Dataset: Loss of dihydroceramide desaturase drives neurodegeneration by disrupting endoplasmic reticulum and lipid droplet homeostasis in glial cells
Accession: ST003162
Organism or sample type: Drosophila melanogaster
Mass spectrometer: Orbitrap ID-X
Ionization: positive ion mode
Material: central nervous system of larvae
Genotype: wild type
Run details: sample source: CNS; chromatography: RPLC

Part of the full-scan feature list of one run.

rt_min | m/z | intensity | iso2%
18.64 | 481.889 | 2.7e4 | -
18.69 | 706.575 | 9.8e4 | -
18.70 | 730.574 | 1.5e5 | -
18.70 | 728.557 | 2.7e4 | -
18.72 | 707.578 | 4.1e4 | -
18.72 | 288.922 | 6.2e4 | -
18.74 | 637.560 | 4.5e4 | -
18.76 | 636.556 | 1.4e5 | -
18.76 | 641.512 | 5.3e4 | -
18.79 | 568.566 | 5.4e4 | -
18.80 | 609.604 | 1.4e5 | -
18.81 | 833.533 | 3.3e4 | -
18.81 | 919.490 | 3.3e4 | -
18.81 | 592.574 | 4.5e4 | -
18.82 | 310.310 | 2.7e4 | -
18.82 | 569.570 | 2.5e4 | -
18.83 | 861.531 | 1.6e5 | 14
18.83 | 834.512 | 3.8e4 | -
18.83 | 974.499 | 3.6e4 | -
18.83 | 833.710 | 1.2e5 | 17
18.83 | 819.695 | 1.1e5 | 20
18.83 | 591.571 | 9.7e4 | -
18.83 | 844.541 | 4.6e4 | -
18.83 | 839.550 | 4.5e4 | -
18.83 | 930.535 | 3.8e4 | -
18.83 | 1464.172 | 2.9e4 | 60
18.84 | 849.272 | 1.3e5 | 42
18.84 | 855.515 | 4.9e4 | -
18.84 | 792.528 | 4.9e4 | -
18.84 | 770.546 | 4.8e4 | -
18.84 | 946.508 | 4.6e4 | -
18.84 | 473.265 | 4.0e4 | -
18.84 | 716.640 | 2.5e4 | -
18.84 | 816.542 | 5.8e4 | -
18.84 | 838.524 | 5.3e4 | -
18.84 | 876.304 | 3.3e4 | -
18.84 | 952.517 | 3.1e4 | -
18.85 | 877.305 | 3.0e4 | -
18.85 | 940.492 | 2.5e4 | -
18.86 | 848.272 | 1.7e5 | -
18.86 | 889.298 | 2.9e4 | 59
18.86 | 688.609 | 2.5e4 | -
18.86 | 693.564 | 2.7e4 | -
18.87 | 875.282 | 1.2e5 | -
18.88 | 559.895 | 2.8e4 | -
18.94 | 379.014 | 6.7e4 | -
18.94 | 513.843 | 6.4e4 | -
18.95 | 756.590 | 3.3e4 | -
18.96 | 208.181 | 3.0e4 | -
18.98 | 513.843 | 6.2e4 | -
19.03 | 481.889 | 3.9e4 | -
19.04 | 1151.322 | 9.3e4 | -
19.04 | 1191.349 | 9.2e4 | -
19.05 | 1151.281 | 2.6e4 | -
19.06 | 1178.333 | 7.7e4 | -
19.07 | 781.591 | 9.1e4 | -
19.07 | 1192.349 | 4.1e4 | -
19.07 | 680.703 | 3.3e4 | -
19.07 | 802.570 | 9.3e4 | -
19.07 | 887.547 | 4.0e4 | -
19.07 | 1152.281 | 2.7e4 | 68
19.07 | 819.568 | 2.5e4 | -
19.08 | 716.640 | 7.6e4 | -
19.09 | 796.583 | 1.1e5 | 18
19.09 | 688.608 | 9.2e4 | -
19.09 | 693.564 | 6.9e4 | -
19.09 | 782.594 | 2.7e4 | -
19.09 | 659.482 | 3.3e4 | -
19.11 | 818.564 | 5.2e4 | -
19.11 | 609.881 | 2.5e4 | -
19.13 | 591.496 | 3.6e4 | -
19.21 | 702.489 | 5.3e4 | -
19.22 | 612.556 | 1.6e5 | 11
19.22 | 640.587 | 4.2e4 | -
19.23 | 679.482 | 4.4e4 | -
19.23 | 633.485 | 3.6e4 | -
19.23 | 675.470 | 2.6e4 | -
19.24 | 577.519 | 3.1e4 | -
19.24 | 685.499 | 3.6e4 | -
19.25 | 1039.314 | 9.9e4 | 71
19.25 | 1012.304 | 8.7e4 | 90
19.25 | 379.014 | 3.4e4 | -
19.26 | 1053.330 | 4.3e4 | 86
19.30 | 253.239 | 3.5e4 | -
19.31 | 728.505 | 3.8e4 | -
19.32 | 579.582 | 2.7e4 | -
19.33 | 643.527 | 1.4e5 | 11
19.33 | 339.289 | 3.3e4 | -
19.33 | 659.501 | 3.1e4 | -
19.33 | 666.603 | 2.9e4 | -
19.35 | 425.215 | 4.2e4 | -
19.36 | 740.265 | 1.3e5 | 35
19.36 | 711.214 | 5.1e4 | 35
19.36 | 685.232 | 4.8e4 | -
19.37 | 685.168 | 6.0e4 | -
19.37 | 686.166 | 4.5e4 | -
19.37 | 754.281 | 3.8e4 | 51
19.38 | 669.179 | 3.2e4 | -
19.38 | 593.442 | 2.9e4 | -
19.41 | 273.167 | 2.5e4 | -
